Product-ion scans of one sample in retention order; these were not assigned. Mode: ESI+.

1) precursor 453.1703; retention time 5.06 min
282.2797[100] 450.2925[19] 191.0820[16] 135.0784[14] 258.8563[13]
368.8950[13] 307.0623[12] 439.8699[12] 154.9401[12] 199.1223[12]
370.0412[12] 274.0761[12] 169.0051[12] 207.0651[12] 273.1292[12]
309.1157[12] 224.9853[11] 250.9258[11] 424.1172[11] 163.1494[11]
180.0009[11] 213.0168[11]

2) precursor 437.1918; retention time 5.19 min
437.1920[100] 184.0686[13] 193.0821[11] 119.0831[10] 159.9685[9]
163.0149[9] 391.1288[9] 230.0826[8] 219.1412[8] 195.0954[8]
203.0630[8] 242.0631[8] 385.1043[8] 135.0786[8] 349.2240[8]
131.0643[7] 179.9556[7] 236.0730[7] 261.1467[7] 137.0618[7]
133.9841[7] 235.0822[7]

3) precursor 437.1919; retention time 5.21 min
437.1907[100] 391.1452[26] 355.1288[20] 169.0518[17] 337.1133[17]
284.2890[14] 435.2469[14] 136.9269[13] 175.1457[13] 271.1389[13]
173.0057[12] 341.1768[12] 319.0232[12] 331.3824[12] 180.0543[12]
297.1299[12] 329.1644[12] 131.0006[12] 155.0837[12] 185.9621[12]
265.1097[12] 268.2760[12]

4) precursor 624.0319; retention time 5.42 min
622.0283[100] 540.0042[11] 477.9879[5] 558.0145[4] 393.9689[4]
475.9919[3] 624.0321[3] 455.9864[3]

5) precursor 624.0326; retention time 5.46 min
622.0282[100] 540.0045[11] 477.9872[5] 558.0129[4] 475.9904[4]
393.9680[3] 624.0316[2] 415.9704[2] 455.9863[2] 413.9755[2]

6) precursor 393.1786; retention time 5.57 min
393.1773[100] 184.0721[18] 179.9742[18] 346.2142[17] 137.0944[16]
267.9797[15] 321.2103[14] 255.0900[14] 304.1157[14] 137.0406[13]
205.1219[13] 125.9761[13] 279.2107[13] 334.8943[13] 150.0749[13]
118.9204[12] 136.0722[12] 215.8549[12] 303.1805[12] 319.0053[12]
255.0106[12] 113.0551[12]

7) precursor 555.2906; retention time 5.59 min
155.0095[100] 184.0706[47] 313.2736[32] 98.9837[23] 239.2330[22]
314.2751[22] 455.1845[22] 140.0679[18] 123.1189[18] 317.0610[15]
343.1891[14] 503.1893[12] 166.0618[11] 146.9796[11] 385.2741[11]
526.2565[10] 213.0633[10] 236.9504[9] 215.9922[8] 253.8027[8]
290.1234[8] 161.9532[8]

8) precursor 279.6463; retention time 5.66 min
184.0732[100] 162.9454[68] 104.1052[46] 136.9301[37] 192.9566[35]
166.0621[35] 180.9555[34] 118.9196[30] 112.9906[28] 130.9982[23]
135.9231[20] 210.9666[18] 198.9655[17] 125.0007[17] 236.9810[13]
154.9411[12] 158.0374[11] 240.1012[10] 163.9480[9] 181.9611[9]
199.9732[9] 136.9514[8]

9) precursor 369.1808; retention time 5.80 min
175.0146[100] 315.1339[38] 176.0163[15] 231.0752[14] 259.0716[13]
355.9469[9] 313.1166[8] 143.0841[7] 313.9397[7] 249.0904[7]
227.0428[6] 316.1329[6] 95.0906[5] 130.0739[5] 297.3183[5]
152.9940[5] 174.9432[5] 241.0644[5] 133.0613[5] 233.2746[5]
268.9242[5] 307.9896[5]

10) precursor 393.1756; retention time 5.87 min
393.1739[100] 178.0446[13] 184.0709[13] 241.1403[12] 207.0463[12]
204.9664[12] 248.0103[12] 196.9556[11] 145.0202[10] 224.1316[10]
391.3068[10] 335.9509[10] 301.2256[10] 158.0321[10] 212.1022[10]
355.9394[10] 119.0842[10] 252.0618[10] 253.0664[10] 285.1753[10]
137.0979[9] 391.2557[9]

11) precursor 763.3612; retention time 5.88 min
184.0703[100] 104.1050[95] 518.3139[40] 459.2438[40] 515.3085[22]
519.3196[18] 313.2710[17] 515.8094[13] 496.3301[13] 240.0946[11]
485.7691[10] 516.8072[10] 478.3259[9] 760.5746[8] 460.2499[8]
534.2809[7] 124.9997[7] 185.0718[7] 486.2716[6] 140.0650[6]
516.3123[6] 452.7518[6]

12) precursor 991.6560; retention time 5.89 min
496.3330[100] 497.3347[25] 184.0704[23] 991.6560[16] 104.1046[11]
478.3210[5] 498.3367[4]

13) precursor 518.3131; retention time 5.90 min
459.2406[100] 104.1046[30] 460.2427[23] 313.2684[22] 146.9788[20]
518.3120[13] 184.0687[6] 314.2710[5] 461.2450[4] 478.3203[4]
415.2129[3] 240.0946[2] 105.1077[2]

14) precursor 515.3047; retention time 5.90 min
459.2409[100] 104.1045[46] 313.2679[27] 146.9789[16] 460.2440[11]
478.3195[9] 162.9435[6] 184.0690[5] 180.9534[4] 240.0954[3]
415.2157[3] 314.2696[3] 478.2518[3] 485.7677[3] 449.1904[3]
479.3246[3] 515.2999[2] 105.1081[2] 431.1772[2] 475.2068[2]
124.9960[2] 136.9282[2]

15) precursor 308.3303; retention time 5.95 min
184.0705[100] 192.9565[91] 112.9904[74] 124.9983[54] 104.1067[37]
213.9539[32] 233.1517[31] 186.0761[31] 156.7991[30] 293.1518[28]
158.0396[27] 159.1178[27] 215.9302[26] 195.1151[25] 210.9719[25]
130.9983[24] 176.0573[24] 135.0818[24] 306.1822[24] 55.9630[23]
149.9411[23] 150.0312[23]

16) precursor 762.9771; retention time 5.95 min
184.0727[100] 104.1060[22] 185.0748[11] 459.2496[9] 518.3197[7]
622.0234[6] 483.2396[6] 478.3223[5] 496.3425[5] 497.3343[5]
519.2672[5] 337.8039[5] 149.1341[5] 416.0164[5] 760.5839[5]
292.1622[5] 421.7183[5] 467.1862[5] 226.1171[4] 333.2743[4]
539.9984[4] 515.3207[4]

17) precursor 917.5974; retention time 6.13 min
480.3074[100] 339.2884[99] 438.2966[60] 462.2952[28] 481.3095[26]
340.2911[24] 266.2828[14] 439.2987[14] 284.2946[9] 419.2551[8]
463.2982[8] 308.2930[8] 420.2847[7] 216.0625[7] 155.0087[6]
341.2939[5] 198.0523[4] 482.3126[4] 267.2858[4] 395.2508[3]
421.2855[3] 364.2556[3]

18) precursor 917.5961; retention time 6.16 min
339.2884[100] 480.3046[95] 438.2946[79] 462.2969[40] 340.2907[35]
266.2853[25] 481.3086[21] 284.2896[20] 544.3346[17] 420.2843[17]
142.0252[16] 522.3521[15] 545.3388[15] 184.0737[13] 216.0645[13]
395.2542[13] 439.2998[12] 419.2542[12] 485.2584[12] 308.2905[11]
155.0069[11] 463.2947[11]

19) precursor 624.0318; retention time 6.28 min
622.0286[100] 540.0046[12] 477.9876[5] 558.0154[4] 393.9692[3]
475.9918[3] 455.9866[2] 624.0331[2] 413.9762[2] 415.9712[2]
331.9528[2]

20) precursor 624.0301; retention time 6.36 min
622.0282[100] 540.0052[11] 558.0139[4] 477.9875[4] 624.0325[3]
475.9920[3] 393.9686[3] 455.9861[2] 413.9750[2] 331.9536[2]

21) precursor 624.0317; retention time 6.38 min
622.0277[100] 540.0038[14] 558.0155[5] 477.9881[5] 393.9698[4]
455.9856[3] 475.9924[3] 624.0301[2] 413.9749[2] 541.0050[2]

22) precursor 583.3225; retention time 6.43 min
155.0089[100] 184.0721[32] 341.3044[28] 267.2690[15] 98.9832[14]
342.3079[9] 558.0087[9] 156.0147[8] 155.0392[7] 127.0382[6]
243.0238[6] 429.3381[6] 429.3236[6] 293.2060[5] 350.1199[5]
371.9865[5] 411.2520[5] 136.9339[5] 341.3687[5] 144.0679[4]
503.2442[4] 291.1537[4]

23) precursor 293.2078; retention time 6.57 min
161.0943[100] 235.1668[26] 115.9633[18] 133.1048[13] 221.1158[11]
248.1283[11] 104.1081[11] 131.0916[11] 150.1017[11] 241.1456[11]
120.1244[10] 143.0852[10] 251.0952[10] 199.1561[10] 291.2356[10]
118.9227[10] 149.0199[10] 120.0852[10] 124.0825[10] 191.9239[10]
139.9886[9] 172.9508[9]

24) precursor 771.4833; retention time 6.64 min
771.4836[100] 184.0729[12] 685.3838[4] 185.0740[3] 509.3884[3]
106.0527[3] 149.0976[3] 211.9680[3] 572.5065[3] 591.7525[3]
573.2586[2] 133.0837[2] 394.0181[2] 257.1547[2] 291.2351[2]
293.1957[2] 435.2465[2] 510.2874[2] 437.1770[2] 293.1685[2]
576.0510[2] 630.5491[2]

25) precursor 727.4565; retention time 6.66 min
727.4573[100] 184.0724[2] 292.2355[2] 178.1080[2] 213.0866[2]
547.8651[2] 84.0726[2] 463.2438[2] 339.3022[2] 500.6700[2]
185.8780[2] 140.8981[2] 158.0585[2] 164.0113[1] 263.1436[1]
271.1443[1] 313.2619[1] 369.1969[1] 104.1047[1] 233.2139[1]
337.2798[1] 135.0886[1]

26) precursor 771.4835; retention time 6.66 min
771.4843[100] 184.0715[12] 765.2330[3] 91.0635[3] 487.1786[2]
499.7586[2] 708.6697[2] 633.5869[2] 341.3025[2] 544.2002[2]
399.2119[2] 537.2023[2] 639.2893[2] 305.2365[2] 123.0753[2]
183.0998[2] 210.0882[2] 630.6090[2] 286.1420[2] 447.2532[2]
133.0843[2] 542.0091[2]

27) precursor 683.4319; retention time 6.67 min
683.4324[100] 184.0740[6] 341.3033[4] 183.1025[2] 119.0896[2]
77.9264[2] 137.1247[2] 371.0976[2] 399.7721[2] 591.8879[2]
127.0359[2] 247.9467[2] 623.0309[2] 629.2221[2] 195.1010[2]
361.2650[2] 648.4692[2] 319.3961[2] 398.1165[2] 331.1617[2]
438.2125[2] 280.2860[2]

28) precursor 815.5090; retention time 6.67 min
815.5103[100] 184.0723[34] 133.0860[3] 125.0009[3] 185.0826[2]
120.0939[2] 122.0932[2] 248.2056[2] 611.3900[2] 813.5421[2]
117.0872[2] 121.0631[2] 211.1196[2] 622.0426[2] 625.0456[2]
518.2299[2] 288.1476[2] 323.1906[2] 685.7704[2] 153.0875[2]
530.4556[2] 576.1702[2]

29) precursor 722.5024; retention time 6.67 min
291.2326[100] 247.2038[74] 184.0731[74] 177.1120[61] 133.0847[48]
147.0814[39] 722.5031[31] 292.2324[29] 273.2264[27] 705.4745[26]
221.1402[23] 209.1175[20] 248.2075[20] 149.0947[20] 335.2603[20]
419.1800[18] 317.2524[17] 707.4810[17] 121.0628[15] 195.1315[15]
468.2242[14] 148.0871[14]

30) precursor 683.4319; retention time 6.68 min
683.4329[100] 184.0755[4] 291.2337[3] 156.0730[2] 200.1005[2]
256.9220[2] 186.0894[2] 213.0866[2] 454.9938[2] 214.1208[1]
274.0533[1] 230.1208[1] 450.3965[1] 622.0239[1] 674.2939[1]
249.2097[1] 583.3351[1] 103.0527[1] 644.2746[1] 228.1287[1]
568.9832[1] 663.4417[1]

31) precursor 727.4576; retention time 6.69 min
727.4565[100] 184.0726[4] 419.1819[2] 435.1869[2] 247.2016[2]
105.0703[2] 455.1588[2] 184.1071[1] 169.0867[1] 465.3554[1]
371.2201[1] 712.8722[1] 338.2859[1] 455.2525[1] 630.1399[1]
365.4330[1] 383.2421[1] 641.3526[1] 665.9836[1] 149.1315[1]
297.1264[1] 724.5800[1]

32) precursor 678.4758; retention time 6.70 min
247.2036[100] 291.2317[80] 177.1109[69] 133.0838[65] 184.0724[60]
661.4495[51] 165.0890[43] 292.2334[32] 191.1077[26] 134.0884[25]
248.2076[24] 147.0803[23] 221.1402[23] 209.1138[19] 121.0628[19]
211.1312[19] 419.1820[19] 217.1507[18] 678.4772[18] 193.1221[17]
235.1364[17] 93.0758[16]

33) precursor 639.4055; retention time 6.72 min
639.4057[100] 184.0734[3] 155.0714[3] 553.2935[2] 139.0729[2]
243.1198[2] 477.2225[1] 186.0805[1] 199.0938[1] 512.7061[1]
554.2969[1] 231.0879[1] 425.1375[1] 185.0790[1] 111.0394[1]
351.2143[1] 495.2276[1] 459.2097[1] 133.0861[1] 324.2243[1]
441.0050[1] 249.1156[1]

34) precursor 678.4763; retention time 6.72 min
291.2307[100] 133.0847[98] 247.2053[95] 184.0720[48] 177.1123[46]
292.2364[32] 191.1112[28] 165.0904[27] 147.0768[21] 121.0643[20]
193.1233[20] 662.4611[20] 678.4749[19] 273.2169[18] 167.1044[17]
661.4480[16] 435.1917[16] 149.0980[16] 573.3920[16] 175.0992[16]
221.1391[15] 335.2520[15]

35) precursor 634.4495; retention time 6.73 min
291.2321[100] 247.2044[82] 133.0836[67] 184.0711[62] 292.2346[56]
177.1118[52] 617.4282[35] 147.0779[35] 248.2104[30] 191.1116[28]
491.2737[26] 121.0621[24] 274.2249[21] 149.0915[21] 221.1418[20]
147.1139[18] 634.4426[18] 492.2793[17] 341.3026[16] 209.1147[16]
335.2592[16] 163.1114[16]

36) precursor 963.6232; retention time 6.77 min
341.2982[100] 482.3144[73] 464.3043[35] 483.3180[25] 342.3022[17]
421.2646[17] 485.3237[11] 524.3597[11] 341.3542[9] 184.0680[9]
198.0473[8] 310.3037[8] 465.3140[8] 184.0864[7] 343.3039[6]
439.2802[6] 245.8379[6] 322.6637[5] 338.9430[5] 311.3070[5]
207.0822[5] 453.3477[5]

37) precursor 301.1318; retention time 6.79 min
184.0705[100] 112.9871[94] 162.9409[61] 124.9964[60] 118.9160[55]
192.9499[46] 185.0663[42] 158.0349[41] 180.9505[40] 104.1034[39]
228.9728[31] 136.9256[30] 227.0892[28] 154.9354[27] 222.0099[27]
233.9611[23] 139.1077[23] 181.0226[23] 299.3418[23] 210.9601[21]
283.2682[20] 153.8961[20]

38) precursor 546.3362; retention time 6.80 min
487.2650[100] 104.1029[24] 488.2678[21] 146.9768[19] 546.3366[19]
341.2947[17] 247.1986[9] 291.2218[8] 342.2978[5] 506.3471[5]
184.0670[4] 133.0815[4] 121.0590[4] 489.2677[3] 165.0859[3]
403.2163[3] 105.1052[3] 177.1072[2] 163.0087[2] 443.2416[2]
209.1112[2] 248.2010[2]

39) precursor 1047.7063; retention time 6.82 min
524.3568[100] 525.3591[33] 184.0674[22] 1047.7042[12] 104.1032[12]
506.3441[6] 526.3605[6] 627.4576[2] 546.3347[2]

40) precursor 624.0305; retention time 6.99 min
622.0287[100] 540.0046[12] 477.9865[5] 558.0143[3] 393.9689[3]
475.9915[3] 455.9847[3] 624.0304[2] 413.9750[2]

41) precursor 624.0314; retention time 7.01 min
622.0287[100] 540.0050[11] 477.9888[5] 558.0146[4] 475.9910[3]
455.9877[3] 393.9699[3] 624.0339[3] 413.9741[2]

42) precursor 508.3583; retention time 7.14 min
508.3577[100] 104.1035[85] 184.0676[82] 181.0193[49] 240.0930[36]
185.0725[35] 182.0254[35] 124.9958[34] 166.0562[32] 367.3040[31]
208.0470[27] 238.9394[27] 200.0038[25] 339.2124[25] 355.1784[24]
276.0692[23] 336.3141[23] 369.2924[22] 161.1273[22] 167.1396[22]
274.1767[21] 329.8076[21]

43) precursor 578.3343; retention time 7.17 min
393.3281[100] 173.0157[35] 184.0685[30] 155.0047[24] 121.0984[15]
320.2993[15] 301.2803[14] 394.3319[14] 301.1349[14] 392.4746[12]
575.3984[12] 186.0242[12] 230.2268[10] 96.0452[10] 98.9839[10]
466.0645[10] 303.1447[9] 375.3311[9] 179.1005[9] 355.1760[9]
427.2112[9] 426.3119[9]

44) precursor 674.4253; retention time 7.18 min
184.0695[100] 185.0724[13] 377.1744[11] 339.2905[10] 334.0458[9]
674.4337[8] 314.1410[7] 458.6872[7] 365.2753[7] 290.1257[7]
129.0493[7] 181.0959[7] 175.1078[7] 211.0916[7] 287.2448[7]
168.9767[7] 602.0142[7] 329.0078[6] 166.0542[6] 184.0072[6]
478.3221[6] 671.3548[6]

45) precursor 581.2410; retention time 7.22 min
581.2401[100] 393.0840[66] 525.1803[30] 394.0852[20] 346.1733[12]
217.1571[11] 283.1044[11] 301.1425[10] 260.1630[9] 526.1761[9]
219.1767[9] 231.0746[9] 169.0750[8] 184.0697[8] 193.1197[8]
439.3408[7] 394.3400[6] 159.0761[6] 295.1164[6] 187.1485[6]
227.0443[6] 179.1057[6]

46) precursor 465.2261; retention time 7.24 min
465.2256[100] 409.1643[13] 161.0911[8] 294.3076[8] 312.3144[6]
309.1125[5] 463.2938[5] 410.1659[3] 295.3113[3] 392.2745[3]
183.0339[2] 95.0814[2] 155.0050[2] 379.1556[2] 397.2791[2]
409.2579[2] 463.1951[2] 338.3004[1] 166.0863[1] 292.2914[1]
296.3249[1] 389.0222[1]

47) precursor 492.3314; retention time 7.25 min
320.3222[100] 338.3333[32] 321.3259[26] 492.3335[25] 332.1212[18]
418.2923[15] 337.1942[11] 155.0046[10] 388.1891[9] 339.3358[9]
142.0225[8] 333.1254[8] 355.2033[7] 474.3203[6] 340.3425[6]
98.9809[6] 333.3101[6] 338.2748[5] 237.2359[5] 156.9473[5]
118.9980[5] 186.0555[5]

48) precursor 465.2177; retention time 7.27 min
465.2172[100] 409.1561[15] 294.3002[8] 463.2803[7] 410.1628[4]
309.1095[3] 312.3097[3] 155.0007[3] 379.1440[2] 202.9950[2]
295.3087[2] 253.0495[2] 353.0980[1] 253.8019[1] 422.3052[1]
171.0044[1] 235.0476[1] 463.2080[1] 183.0359[1] 279.9207[1]
172.8941[1] 320.0762[1]

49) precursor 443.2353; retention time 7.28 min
331.1161[100] 175.0074[61] 387.1765[19] 275.0555[18] 332.1193[16]
231.0680[13] 227.0328[7] 388.1782[5] 332.1542[4] 331.1662[4]
333.1181[4] 184.0645[3] 337.1608[3] 201.1164[3] 244.0708[3]
355.1944[3] 225.2119[3] 227.0862[3] 232.1039[2] 188.0121[2]
147.0981[2] 432.0292[2]

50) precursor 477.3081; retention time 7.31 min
477.3071[100] 377.1840[11] 186.9955[8] 193.0841[7] 44.9825[6]
337.1873[6] 109.0709[6] 302.9985[6] 265.2420[5] 398.1924[5]
460.2283[5] 155.0028[5] 130.9845[5] 189.1600[5] 385.7881[5]
266.9606[5] 206.0444[5] 228.0327[5] 376.2203[5] 292.9385[5]
338.1514[5] 363.1679[5]

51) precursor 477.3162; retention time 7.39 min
477.3170[100] 308.3317[21] 326.3401[14] 475.3430[11] 339.2893[10]
337.2831[9] 184.0712[9] 406.2926[9] 343.2174[9] 93.0688[8]
211.0775[7] 295.8668[7] 315.2037[7] 169.0259[7] 240.9644[7]
306.2409[7] 377.1492[7] 475.3091[7] 169.1215[6] 200.0966[6]
123.0792[6] 125.0164[6]

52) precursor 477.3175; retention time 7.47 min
477.3150[100] 308.3301[77] 377.1960[19] 339.2628[18] 238.9803[18]
341.2060[17] 166.0618[17] 339.2151[16] 113.0022[16] 326.3414[16]
475.3438[15] 105.0316[15] 309.2118[15] 385.1434[14] 133.0677[14]
188.0142[14] 290.9366[14] 366.8059[14] 194.9344[14] 373.1874[14]
142.0233[13] 111.0365[13]

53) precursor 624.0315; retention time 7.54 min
622.0288[100] 540.0049[11] 477.9876[4] 558.0145[4] 393.9691[3]
475.9920[3] 455.9868[3] 541.0071[2]

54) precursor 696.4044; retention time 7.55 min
511.3974[100] 512.4045[42] 184.0746[21] 171.1012[19] 245.1394[17]
513.4088[17] 565.2089[14] 227.1236[13] 478.3293[12] 564.1287[12]
694.4805[11] 258.1334[11] 354.3055[11] 341.3030[10] 189.1109[10]
126.1368[10] 465.3554[10] 238.9680[9] 341.3261[9] 413.3063[9]
152.0661[9] 105.1070[9]

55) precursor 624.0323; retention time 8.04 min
622.0285[100] 540.0045[11] 477.9886[6] 455.9858[4] 393.9704[4]
558.0135[4] 475.9929[3] 415.9701[3] 413.9743[3] 289.9434[2]

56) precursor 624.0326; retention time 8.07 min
622.0283[100] 540.0048[12] 477.9879[5] 558.0153[4] 393.9699[3]
455.9857[3] 475.9925[3] 624.0310[3] 415.9709[2]

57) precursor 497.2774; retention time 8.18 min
497.2796[100] 184.0729[40] 442.2181[17] 322.3512[15] 441.2168[12]
219.0147[11] 479.3088[11] 134.0969[10] 250.1111[10] 177.1137[10]
257.0972[10] 443.2283[10] 191.1865[10] 341.3786[10] 391.7997[10]
322.0517[10] 339.3470[10] 139.1104[9] 494.2458[9] 224.8274[9]
255.9257[9] 163.1449[9]

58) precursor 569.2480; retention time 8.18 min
569.2491[100] 365.2454[53] 309.1843[31] 366.2461[31] 383.3555[19]
439.2063[16] 419.1725[16] 550.3345[15] 225.1239[15] 494.2646[14]
421.3049[13] 357.9704[11] 322.2372[11] 422.3345[11] 111.1189[10]
109.1019[10] 133.1021[10] 165.1103[10] 215.0665[10] 291.1367[10]
475.1401[10] 162.1000[10]

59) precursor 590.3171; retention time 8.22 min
590.3170[100] 184.0714[18] 114.0940[17] 333.2974[11] 171.0165[10]
363.1718[9] 123.0373[9] 427.9250[9] 538.2444[9] 403.1256[9]
157.1053[9] 154.0877[8] 307.2402[8] 277.9169[8] 278.2550[8]
291.9615[8] 483.3123[7] 115.0911[7] 137.1014[7] 177.0899[7]
215.0031[7] 252.0893[7]

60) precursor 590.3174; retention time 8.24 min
590.3184[100] 184.0738[14] 217.1565[12] 133.0654[12] 476.3106[11]
116.1384[10] 378.3391[10] 415.1996[10] 367.1981[9] 511.3744[9]
195.0676[9] 267.0564[9] 187.0152[9] 378.8187[9] 420.2373[9]
233.1471[9] 241.0374[9] 420.0906[9] 206.0310[8] 285.1945[8]
288.9835[8] 363.1686[8]

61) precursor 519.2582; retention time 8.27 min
519.2578[100] 363.1691[38] 364.1773[26] 251.0411[12] 308.1101[12]
307.1098[12] 147.1135[11] 248.8990[11] 348.3639[11] 339.0356[11]
363.2043[10] 517.3342[9] 517.3840[9] 177.0131[9] 241.1762[9]
169.9600[9] 321.2102[9] 184.8873[9] 215.9892[9] 336.7118[9]
163.1163[9] 478.3168[8]

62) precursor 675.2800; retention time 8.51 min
675.2794[100] 184.0726[26] 409.1700[9] 471.1279[6] 237.1526[3]
121.0566[3] 285.9607[3] 528.7635[3] 351.2469[3] 343.2362[3]
178.1259[3] 333.2888[3] 334.2769[3] 158.9094[3] 404.3001[3]
283.1140[3] 240.1004[3] 350.2764[3] 124.9966[3] 307.1080[3]
411.1798[3] 349.2355[3]

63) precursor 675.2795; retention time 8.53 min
675.2787[100] 184.0715[15] 409.1746[13] 471.1338[6] 410.1759[4]
184.1098[3] 365.9160[3] 367.1906[3] 673.3311[3] 341.3055[3]
537.5114[3] 162.0875[3] 361.1520[3] 137.0596[3] 142.0945[3]
192.1416[3] 363.2754[2] 480.2105[2] 329.2331[2] 670.1200[2]
104.1089[2] 366.3724[2]

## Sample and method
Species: Homo sapiens
Instrument: maXis
Material: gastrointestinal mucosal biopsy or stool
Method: organic extract, maXis
Project: Human dataset
MassIVE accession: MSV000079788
